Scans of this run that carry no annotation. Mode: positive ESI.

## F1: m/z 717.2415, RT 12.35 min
717.235:100 715.530:14 714.562:8 621.416:8 583.404:11 569.378:9 467.811:10 467.310:9 447.290:8 424.272:8 395.251:11 380.248:10 233.177:11 175.130:10

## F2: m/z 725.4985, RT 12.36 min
725.499:100 621.427:15 612.418:20 583.400:15 533.349:15 525.349:20 505.336:18 496.331:17 447.287:28 417.266:14 409.264:20 380.249:14 313.194:19 117.092:18

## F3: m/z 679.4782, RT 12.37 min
670.454:57 641.437:53 612.902:69 612.410:91 583.393:92 554.870:93 554.376:75 525.857:100 525.356:76 496.327:75 467.306:95 438.286:94 409.769:55 380.248:74

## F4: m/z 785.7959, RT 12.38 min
783.542:66 737.489:67 720.607:50 679.439:54 641.423:58 563.362:81 554.375:100 525.844:63 447.771:49 447.285:52 438.285:73 175.133:59 133.085:70 117.091:64

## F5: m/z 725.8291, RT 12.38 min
725.830:100 621.415:13 612.917:11 554.365:15 525.349:17 505.334:12 496.837:15 496.329:14 467.307:23 447.292:16 438.289:11 389.257:16 380.245:16 117.091:13

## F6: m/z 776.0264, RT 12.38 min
776.024:100 774.517:23 774.010:9 773.606:12 641.431:12 525.348:15 512.323:9 505.337:11 465.295:10 454.281:10 438.788:11 396.243:8 184.071:21 87.044:9

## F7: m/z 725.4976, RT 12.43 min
725.495:100 679.466:5 583.892:6 563.378:6 554.373:6 525.352:8 505.336:5 496.327:8 467.311:10 447.292:8 438.290:7 409.265:8 186.127:5 117.090:10

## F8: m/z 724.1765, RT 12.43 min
583.390:80 562.363:60 554.369:84 525.354:74 496.832:68 496.327:61 467.802:66 467.310:86 447.291:63 438.787:59 438.292:100 409.265:80 389.252:91 380.242:81

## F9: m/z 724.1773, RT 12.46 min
679.461:59 621.416:39 554.368:43 525.349:38 496.834:55 496.333:62 467.812:53 447.297:40 438.788:49 438.288:77 409.264:100 380.251:38 175.133:40 117.092:53

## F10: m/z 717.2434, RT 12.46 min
717.238:100 715.549:21 715.490:10 714.526:12 679.461:10 619.462:11 583.395:11 554.375:12 525.358:12 496.332:11 467.815:11 467.309:22 447.290:11 175.134:20

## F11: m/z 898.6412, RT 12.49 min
896.941:59 641.435:60 612.413:64 583.399:100 554.873:82 554.375:57 525.856:60 525.352:79 496.327:93 467.307:68 438.288:86 409.268:60 307.262:89 117.091:69

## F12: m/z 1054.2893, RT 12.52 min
1054.292:100 1000.651:4 964.627:5 963.617:5 773.550:6 658.369:7 657.369:10 308.267:9 307.262:29 264.243:5 263.237:12 245.225:9 239.147:5 133.085:5

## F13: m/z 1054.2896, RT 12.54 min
1054.284:100 963.619:6 848.018:5 701.390:10 658.375:8 657.371:8 309.273:6 308.267:12 307.264:63 281.248:6 263.236:19 245.227:12 239.155:6 149.135:6

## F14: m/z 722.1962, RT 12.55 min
679.464:83 583.389:57 563.372:63 525.352:87 505.337:55 496.331:88 467.810:60 467.306:97 447.294:93 438.286:100 409.776:59 409.270:73 389.251:54 186.124:53

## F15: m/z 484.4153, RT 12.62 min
484.416:100 481.269:2 219.131:3 218.118:14

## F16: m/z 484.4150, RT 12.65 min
484.416:100 481.253:6 218.116:10

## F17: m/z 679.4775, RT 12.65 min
677.550:41 641.432:54 612.419:46 554.372:86 525.354:97 516.350:42 496.833:51 496.326:48 467.812:43 467.309:65 447.288:48 438.291:100 409.262:61 389.258:46

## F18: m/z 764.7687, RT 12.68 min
764.770:100 762.507:6 667.436:5 664.446:10 641.936:6 554.364:5 552.685:5 548.357:6 525.348:7 519.335:6 493.995:5 467.317:7 409.268:6 137.108:5

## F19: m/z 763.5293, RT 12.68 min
762.020:49 760.587:47 760.508:73 760.189:93 759.856:100 583.395:59 577.369:53 526.340:50 496.330:82 490.305:63 438.286:67 431.276:53 186.123:58 117.091:91

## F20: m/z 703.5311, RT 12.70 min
703.527:100 701.662:3 701.468:7 518.345:3 496.333:5 336.187:16 335.185:65 117.093:6

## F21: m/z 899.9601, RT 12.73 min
899.957:100 853.587:6 612.413:5 583.396:6 554.372:6 525.350:10 496.833:6 496.329:10 467.308:11 438.286:6 409.267:6 380.247:7 307.261:7 117.091:9

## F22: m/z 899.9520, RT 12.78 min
899.955:100 641.935:5 612.407:5 583.391:7 554.872:6 554.370:9 525.351:7 496.330:6 467.309:8 438.285:8 409.263:6 307.266:7 175.133:5 117.090:5

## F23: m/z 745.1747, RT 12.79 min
745.179:100 743.589:6 743.004:11 742.752:9 742.511:10 741.563:6 679.458:7 525.352:6 467.810:6 467.305:8 447.283:6 438.281:8 409.263:6 389.253:6

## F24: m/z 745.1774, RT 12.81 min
745.175:100 743.580:6 743.256:5 743.006:5 742.757:6 737.495:5 583.394:5 563.378:5 525.351:5 496.329:5 467.311:8 438.793:5 438.287:8 409.266:5

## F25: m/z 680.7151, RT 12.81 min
680.713:100 677.483:5 612.402:5 583.903:4 583.390:5 563.370:5 554.877:6 554.370:9 525.353:12 496.837:7 496.336:6 467.807:8 438.290:6 351.226:4

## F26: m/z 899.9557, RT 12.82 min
899.954:100 737.500:6 670.463:6 641.435:6 583.392:6 554.872:6 554.372:6 525.350:5 496.327:6 467.807:6 467.308:8 438.288:7 307.264:7 215.144:6

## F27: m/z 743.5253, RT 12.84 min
741.568:59 621.430:43 612.411:47 583.394:49 563.375:44 525.350:43 505.338:79 467.805:44 467.306:90 447.289:68 438.288:65 409.268:100 175.131:44 117.091:57

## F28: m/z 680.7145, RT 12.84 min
680.713:100 677.479:7 612.416:16 583.897:8 583.401:11 563.370:6 554.369:11 525.356:12 496.328:10 467.310:12 447.295:7 438.792:9 438.292:7 380.249:8

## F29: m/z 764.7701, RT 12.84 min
764.770:100 763.013:9 762.774:6 745.496:6 745.187:6 744.846:13 693.956:6 469.308:7 467.307:8 447.284:6 432.268:8 380.246:6 351.228:7 117.091:7

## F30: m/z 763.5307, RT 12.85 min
761.574:32 760.854:36 760.585:29 760.521:66 760.185:100 759.846:86 745.178:35 519.329:32 467.297:31 438.286:38 409.267:25 371.244:28 353.211:25 137.105:27

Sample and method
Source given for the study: food metagenome
Instrument: maXis
Sample: food category: food_source_complex; setting: solid material, frozen; extract: ethanol-water (19:1); material: Fish_based_zoo; method: C18 reverse phase UHPLC, ESI positive, Bruker maXis impact HD
Data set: GFOP - Food - Beverage - Data set 1
MassIVE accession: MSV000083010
